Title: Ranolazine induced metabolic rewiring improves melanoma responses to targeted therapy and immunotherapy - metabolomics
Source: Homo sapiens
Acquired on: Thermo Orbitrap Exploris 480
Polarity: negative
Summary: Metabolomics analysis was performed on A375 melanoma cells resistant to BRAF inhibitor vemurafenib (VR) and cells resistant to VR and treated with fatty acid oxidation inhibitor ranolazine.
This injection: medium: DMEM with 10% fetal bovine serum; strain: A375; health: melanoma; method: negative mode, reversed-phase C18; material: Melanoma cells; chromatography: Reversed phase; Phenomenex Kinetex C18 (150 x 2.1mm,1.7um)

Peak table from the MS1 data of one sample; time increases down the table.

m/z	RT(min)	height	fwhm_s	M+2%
845.943	0.78	1.4e5	4	-
628.953	0.78	1.4e5	3	-
658.975	0.78	1.3e5	4	-
497.963	0.78	1.2e5	2	-
799.969	0.78	1.2e5	3	-
840.972	0.78	1.2e5	2	-
830.948	0.78	4.1e5	5	-
681.964	0.78	4.1e5	3	-
316.984	0.78	3.6e5	12	-
565.969	0.78	3.1e5	3	-
740.958	0.78	2.7e5	6	-
613.960	0.78	2.6e5	5	-
868.925	0.78	2.5e5	4	-
860.995	0.78	2.2e5	6	-
510.980	0.78	2.0e5	6	-
763.940	0.78	1.9e5	3	-
616.944	0.78	1.8e5	5	-
602.976	0.78	1.7e5	2	-
900.930	0.78	1.5e5	4	-
744.474	0.78	1.5e5	4	-
73.000	0.78	7.9e4	4	-
658.955	0.79	3.3e5	5	-
464.959	0.79	3.1e5	9	-
545.973	0.79	2.9e5	3	-
764.976	0.79	2.9e5	3	-
113.993	0.79	2.3e5	5	-
346.974	0.79	2.3e5	5	-
866.979	0.79	2.0e5	6	-
693.947	0.79	1.8e5	3	-
698.948	0.79	1.5e5	5	-
857.924	0.79	1.4e5	2	-
818.927	0.79	1.3e5	4	-
557.953	0.79	1.2e5	3	-
808.936	0.79	1.1e5	3	-
730.954	0.79	1.1e5	4	-
913.954	0.79	1.0e5	2	-
573.956	0.79	8.1e4	3	-
442.993	0.79	6.0e5	4	-
579.966	0.79	5.2e5	3	-
666.942	0.79	5.1e5	5	-
661.969	0.79	4.8e5	4	-
586.974	0.79	3.9e5	5	-
754.974	0.79	3.7e5	6	-
524.996	0.79	3.5e5	7	-
639.956	0.79	3.2e5	4	-
712.963	0.79	2.7e5	5	-
640.964	0.79	2.7e5	5	-
966.959	0.79	2.7e5	4	-
720.950	0.79	2.6e5	5	-
659.954	0.79	2.6e5	2	-
669.957	0.79	2.5e5	3	-
494.949	0.79	2.5e5	6	-
688.973	0.79	2.4e5	3	-
695.963	0.79	2.3e5	5	-
428.977	0.79	2.1e5	7	-
770.948	0.79	2.1e5	3	-
688.944	0.79	2.0e5	4	-
586.955	0.79	2.0e5	5	-
707.944	0.79	1.9e5	6	-
606.941	0.79	1.8e5	2	-
811.949	0.79	1.8e5	2	-
700.954	0.79	1.7e5	2	-
846.922	0.79	1.5e5	3	-
774.942	0.79	1.5e5	4	-
775.922	0.79	1.5e5	3	-
749.946	0.79	1.4e5	2	-
737.962	0.79	1.4e5	2	-
606.999	0.79	1.4e5	5	-
816.929	0.79	1.4e5	2	-
577.950	0.79	1.3e5	4	-
621.947	0.79	1.3e5	5	-
650.968	0.79	1.2e5	2	-
820.918	0.79	1.2e5	6	-
640.458	0.79	1.2e5	1	-
756.932	0.79	1.1e5	4	-
600.464	0.79	1.1e5	2	-
895.911	0.79	1.1e5	2	-
562.994	0.79	8.3e4	1	-
590.968	0.79	7.0e5	5	-
600.971	0.79	5.9e5	6	-
360.989	0.79	5.5e5	6	-
508.964	0.79	4.6e5	6	-
428.022	0.79	4.2e5	6	-
682.974	0.79	3.8e5	5	-
802.953	0.79	3.8e5	5	-
630.960	0.79	3.5e5	5	-
591.947	0.79	2.7e5	2	-
606.971	0.79	2.5e5	3	-
558.961	0.79	2.4e5	3	-
633.956	0.79	2.2e5	3	-
950.928	0.79	2.2e5	3	-
860.938	0.79	2.2e5	4	-
594.961	0.79	1.9e5	4	-
681.937	0.79	1.8e5	4	-
788.938	0.79	1.7e5	4	-
898.933	0.79	1.5e5	4	-
531.957	0.79	1.4e5	2	-
697.911	0.79	1.4e5	2	-
767.934	0.79	1.4e5	4	-
347.020	0.79	1.3e5	2	-
